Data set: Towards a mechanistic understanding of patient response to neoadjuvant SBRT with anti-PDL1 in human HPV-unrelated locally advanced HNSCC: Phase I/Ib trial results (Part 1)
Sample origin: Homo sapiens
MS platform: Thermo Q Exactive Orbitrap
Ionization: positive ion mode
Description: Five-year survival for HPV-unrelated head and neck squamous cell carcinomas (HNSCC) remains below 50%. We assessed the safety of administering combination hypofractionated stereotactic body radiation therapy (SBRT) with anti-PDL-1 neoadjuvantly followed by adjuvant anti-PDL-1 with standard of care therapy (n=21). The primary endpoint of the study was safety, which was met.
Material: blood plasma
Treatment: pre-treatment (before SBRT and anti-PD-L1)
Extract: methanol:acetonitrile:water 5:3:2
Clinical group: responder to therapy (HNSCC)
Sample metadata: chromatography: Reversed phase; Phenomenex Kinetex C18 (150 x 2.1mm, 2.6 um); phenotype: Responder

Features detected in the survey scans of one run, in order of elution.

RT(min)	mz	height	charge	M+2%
0.67	233.982	2.0e5	-	-
0.67	230.096	1.8e5	-	-
0.67	177.039	1.7e5	-	-
0.67	199.021	1.7e5	-	-
0.67	112.040	1.6e5	-	-
0.67	192.159	1.4e5	-	-
0.67	221.064	1.3e5	-	-
0.67	109.029	6.5e4	-	-
0.67	124.039	3.2e5	-	-
0.67	128.951	3.2e5	-	-
0.67	236.998	3.1e5	-	-
0.67	141.959	2.9e5	-	-
0.67	180.087	2.7e5	-	-
0.67	209.159	2.3e5	-	-
0.67	250.973	2.2e5	-	-
0.67	272.955	2.2e5	-	-
0.67	80.050	2.0e5	-	-
0.67	244.154	1.9e5	-	-
0.67	113.035	1.9e5	-	-
0.67	169.977	1.9e5	-	-
0.67	69.071	1.9e5	-	-
0.67	214.051	1.9e5	-	-
0.67	188.128	1.7e5	-	-
0.67	219.047	1.7e5	-	-
0.67	148.043	1.6e5	-	-
0.67	129.055	1.6e5	-	-
0.67	194.118	1.6e5	-	-
0.67	88.113	1.6e5	-	-
0.67	173.042	1.5e5	-	-
0.67	241.154	1.5e5	-	-
0.67	181.071	1.5e5	-	-
0.67	254.123	1.4e5	-	-
0.67	178.086	1.4e5	-	-
0.67	100.113	1.4e5	-	-
0.67	201.076	1.4e5	-	-
0.67	97.029	1.2e5	-	-
0.67	129.102	1.2e5	-	-
0.67	121.040	1.2e5	-	-
0.67	162.058	1.1e5	-	-
0.67	157.097	1.0e5	-	-
0.67	154.084	1.0e5	-	-
0.67	86.546	1.0e5	-	-
0.67	85.651	1.0e5	-	-
0.67	248.149	9.8e4	-	-
0.67	203.175	9.5e4	-	-
0.67	200.128	9.4e4	-	-
0.67	199.046	9.3e4	-	-
0.67	170.117	8.6e4	-	-
0.67	157.061	7.7e4	-	-
0.67	84.960	7.4e4	-	-
0.67	243.084	7.2e4	-	-
0.67	112.051	6.7e4	-	-
0.67	657.224	5.7e4	-	-
0.68	158.003	2.9e5	-	-
0.68	97.534	2.4e5	-	-
0.68	232.154	2.0e5	-	-
0.68	111.021	1.7e5	-	-
0.68	127.979	1.5e5	-	-
0.68	178.134	8.4e4	-	-
0.68	193.029	7.7e4	-	-
0.68	138.906	2.8e5	-	-
0.68	172.956	2.3e5	-	-
0.68	122.547	2.2e5	-	-
0.68	102.536	1.8e5	-	-
0.68	134.039	1.8e5	-	-
0.68	318.970	1.7e5	-	-
0.68	200.907	1.7e5	-	-
0.68	139.018	1.7e5	-	-
0.68	140.903	1.6e5	-	-
0.68	196.865	1.6e5	-	-
0.68	263.007	1.5e5	-	-
0.68	198.862	1.4e5	-	-
0.68	320.967	1.4e5	-	-
0.68	96.922	1.3e5	-	-
0.68	163.060	1.2e5	-	-
0.68	158.012	1.1e5	-	-
0.68	154.050	1.0e5	-	-
0.68	258.865	1.0e5	-	-
0.68	145.035	9.7e4	-	-
0.68	224.885	8.9e4	-	-
0.68	139.988	8.7e4	-	-
0.68	112.018	8.5e4	-	-
0.68	261.131	7.9e4	-	-
0.68	656.226	7.7e4	-	-
0.68	240.180	7.6e4	-	-
0.69	222.888	2.2e5	-	-
0.69	380.970	1.2e5	-	-
0.69	284.888	8.3e4	-	-
0.69	239.149	7.3e4	-	-
0.69	106.539	6.3e4	-	-
0.69	234.956	6.0e4	-	-
0.69	127.074	4.8e4	-	-
0.69	177.958	5.1e4	-	-
0.69	97.040	2.9e4	-	-
0.71	120.966	2.7e5	-	-
0.71	240.925	2.4e5	-	-
0.71	124.938	1.4e5	-	-
0.71	382.865	1.3e5	-	-
0.71	183.975	1.2e5	-	-
0.71	261.037	9.9e4	-	-
0.71	180.904	9.7e4	-	-
0.71	158.922	9.1e4	-	-
0.71	160.097	7.1e4	-	-
0.71	199.180	6.6e4	-	-
0.71	229.907	5.9e4	-	-
0.71	360.883	5.0e4	-	-
0.71	113.108	4.5e4	-	-
0.71	130.159	4.3e4	-	-
0.71	264.180	4.2e4	-	-
0.71	299.258	4.0e4	-	-
0.71	170.958	3.7e4	-	-
0.71	244.896	3.6e4	-	-
0.71	509.189	3.5e4	-	-
0.71	374.098	2.9e4	-	-
0.71	297.242	2.6e4	-	-
0.71	131.010	3.4e5	-	-
0.71	96.045	2.6e5	-	-
0.71	218.984	2.2e5	-	-
0.71	156.984	1.5e5	-	-
0.71	582.207	1.2e5	1	34
0.71	198.010	8.8e4	-	-
0.71	195.968	7.1e4	-	-
0.71	116.011	6.1e4	-	-
0.71	125.082	6.0e4	-	-
0.71	116.995	5.5e4	-	-
0.71	158.981	5.3e4	-	-
0.71	275.934	4.7e4	-	-
0.71	75.045	4.3e4	-	-
0.71	203.007	4.2e4	-	-
0.71	267.012	4.1e4	-	-
0.71	133.968	3.9e4	-	-
0.71	270.933	3.8e4	-	-
0.71	112.062	3.4e4	-	-
0.71	174.995	3.3e4	-	-
0.71	126.066	3.0e4	-	-
0.71	142.123	2.9e4	-	-
0.71	188.128	2.8e4	-	-
0.72	201.984	1.0e5	-	-
0.72	100.989	8.2e4	-	-
0.72	118.050	8.1e4	-	-
0.72	115.958	5.1e4	-	-
0.72	253.110	4.7e4	-	-
0.72	168.961	4.6e4	-	-
0.72	144.138	4.4e4	-	-
0.72	667.176	4.4e4	-	-
0.72	185.117	3.4e4	-	-
0.72	166.050	3.4e4	-	-
0.72	185.154	3.3e4	-	-
0.72	594.158	3.3e4	-	-
0.72	172.206	2.9e4	-	-
0.72	137.071	2.8e4	-	-
0.72	193.122	2.3e4	-	-
0.72	268.104	1.9e5	-	-
0.72	127.075	6.1e4	-	-
0.72	112.087	4.4e4	-	-
0.72	198.992	3.8e4	-	-
0.72	143.107	3.6e4	-	-
0.72	130.123	3.4e4	-	-
0.72	187.071	2.8e4	-	-
0.72	143.082	2.7e4	-	-
0.72	284.134	2.6e4	-	-
0.73	135.117	2.3e4	-	-
0.74	520.139	3.8e4	-	-
0.74	182.104	3.1e4	-	-
0.74	612.163	2.9e4	-	-
0.74	161.006	2.2e4	-	-
0.74	235.169	2.7e4	-	-
0.74	668.177	2.3e4	-	-
0.74	539.146	2.3e4	-	-
0.74	179.143	2.2e4	-	-
0.74	200.092	2.1e4	-	-
0.75	315.080	2.9e4	-	-
0.75	263.149	2.2e4	-	-
0.75	227.164	2.0e4	-	-
0.75	595.157	1.8e4	-	-
0.75	185.081	1.7e4	-	-
0.76	357.066	2.6e4	-	-
0.76	150.055	1.8e4	-	-
0.76	124.898	5.9e4	-	-
0.76	103.087	2.0e4	-	-
0.77	117.103	8.3e4	-	-
0.77	126.895	5.6e4	-	-
0.78	114.987	2.9e4	-	-
0.80	214.003	1.5e5	-	-
0.80	169.977	1.3e5	-	-
0.80	189.959	1.0e5	-	-
0.80	203.975	7.0e4	-	-
0.80	313.948	6.0e4	-	-
0.80	180.959	5.2e4	-	-
0.80	207.925	4.3e4	-	-
0.80	123.117	3.5e4	-	-
0.80	71.050	2.6e4	-	-
0.80	128.019	2.5e4	-	-
0.80	197.117	2.5e4	-	-
0.80	205.972	2.1e4	-	-
0.80	128.951	2.6e5	-	-
0.80	324.946	1.5e5	-	-
0.80	158.961	1.4e5	-	-
0.80	137.987	1.3e5	-	-
0.80	114.972	9.7e4	-	-
